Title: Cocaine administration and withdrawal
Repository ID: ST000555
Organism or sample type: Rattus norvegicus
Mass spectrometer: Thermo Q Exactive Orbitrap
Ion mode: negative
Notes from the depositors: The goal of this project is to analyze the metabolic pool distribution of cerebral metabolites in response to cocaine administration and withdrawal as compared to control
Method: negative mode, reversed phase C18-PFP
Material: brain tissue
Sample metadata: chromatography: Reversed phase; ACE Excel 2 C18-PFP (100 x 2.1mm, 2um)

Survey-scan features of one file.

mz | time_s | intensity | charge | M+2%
532.5 | 230 | 1.3e4 | - | -
657.5 | 230 | 8.2e3 | - | -
844.0 | 230 | 6.6e3 | - | -
698.1 | 231 | 1.7e4 | 1 | -
887.6 | 231 | 1.5e4 | - | -
931.1 | 231 | 8.2e3 | - | -
281.2 | 231 | 1.8e4 | 1 | -
987.4 | 231 | 1.3e4 | - | -
558.4 | 231 | 9.7e3 | - | -
249.1 | 231 | 7.8e3 | - | -
601.3 | 231 | 7.7e3 | 1 | -
987.8 | 232 | 2.1e4 | 1 | 18
998.8 | 232 | 1.5e4 | 1 | -
708.2 | 232 | 7.3e3 | - | -
364.2 | 232 | 1.5e4 | 1 | 13
609.9 | 233 | 3.2e4 | - | -
762.4 | 233 | 2.6e4 | - | -
762.9 | 233 | 2.0e4 | - | -
749.5 | 233 | 1.1e4 | - | -
570.2 | 233 | 1.1e4 | 1 | -
363.1 | 233 | 1.0e4 | - | -
317.2 | 233 | 8.7e3 | - | -
599.0 | 233 | 6.3e3 | - | -
650.6 | 233 | 1.6e4 | 1 | -
346.1 | 233 | 1.6e4 | 1 | -
570.5 | 233 | 7.8e3 | 1 | -
744.5 | 233 | 7.4e3 | 1 | -
477.4 | 234 | 2.7e4 | 1 | -
813.2 | 234 | 1.3e4 | - | -
499.2 | 234 | 7.8e3 | 1 | -
430.4 | 234 | 6.4e3 | - | -
238.2 | 234 | 6.3e3 | - | -
636.4 | 234 | 6.0e3 | - | -
994.7 | 234 | 6.8e3 | - | -
885.1 | 234 | 6.2e3 | - | -
809.4 | 235 | 7.6e3 | - | -
720.7 | 235 | 5.6e3 | - | -
647.7 | 236 | 2.8e4 | - | -
250.8 | 236 | 6.9e3 | - | -
350.2 | 236 | 6.7e3 | 1 | -
592.6 | 236 | 6.4e3 | - | -
586.2 | 236 | 9.7e3 | - | -
483.2 | 236 | 8.2e3 | 1 | -
758.7 | 236 | 7.8e3 | - | -
781.7 | 236 | 6.9e3 | 1 | -
373.3 | 236 | 6.3e3 | - | -
863.6 | 237 | 1.4e4 | - | -
639.4 | 237 | 1.4e4 | 1 | -
692.4 | 237 | 9.2e3 | 1 | -
544.2 | 237 | 1.7e4 | - | -
991.8 | 237 | 7.6e3 | - | -
853.5 | 237 | 6.4e3 | - | -
690.4 | 237 | 5.9e3 | 1 | -
543.8 | 238 | 1.2e4 | - | -
787.3 | 238 | 1.0e4 | - | -
992.5 | 238 | 7.0e3 | - | -
980.8 | 238 | 2.8e4 | 1 | -
629.7 | 238 | 1.5e4 | 1 | -
974.8 | 238 | 1.4e4 | - | -
584.5 | 238 | 9.9e3 | - | -
411.3 | 238 | 5.6e3 | - | -
731.1 | 238 | 2.6e4 | - | -
265.0 | 238 | 1.8e4 | 1 | -
975.4 | 238 | 1.3e4 | - | -
670.4 | 238 | 1.0e4 | 1 | -
242.2 | 239 | 1.7e4 | 1 | -
274.2 | 239 | 1.4e4 | 1 | -
444.3 | 240 | 1.3e4 | 1 | -
862.8 | 240 | 1.2e4 | 1 | -
298.2 | 240 | 1.1e4 | 1 | -
896.4 | 240 | 6.5e3 | - | -
850.1 | 241 | 1.0e4 | - | -
646.9 | 241 | 8.4e3 | - | -
333.2 | 241 | 6.9e3 | - | -
930.6 | 242 | 1.6e4 | - | -
574.5 | 242 | 1.2e4 | - | -
282.2 | 242 | 1.0e4 | - | -
697.8 | 242 | 8.4e3 | - | -
791.5 | 242 | 6.5e3 | - | -
974.4 | 242 | 5.9e3 | - | -
766.4 | 242 | 2.5e4 | - | -
883.6 | 242 | 2.5e4 | 1 | 22
807.1 | 242 | 8.0e3 | - | -
931.2 | 243 | 9.8e3 | - | -
794.5 | 243 | 9.4e3 | 1 | -
442.3 | 243 | 1.1e4 | 1 | -
332.2 | 244 | 2.2e4 | - | -
940.5 | 244 | 1.2e4 | 1 | 22
845.4 | 244 | 8.1e3 | - | -
757.6 | 244 | 6.7e3 | - | -
253.1 | 245 | 1.0e4 | - | -
410.3 | 245 | 6.5e3 | - | -
155.1 | 245 | 1.5e4 | - | -
271.2 | 246 | 1.6e4 | - | -
706.0 | 246 | 6.4e3 | 1 | -
984.3 | 246 | 9.4e3 | 1 | -
321.2 | 247 | 1.2e4 | 1 | -
571.2 | 247 | 7.0e3 | - | -
828.4 | 247 | 6.6e3 | - | -
637.2 | 247 | 6.2e3 | - | -
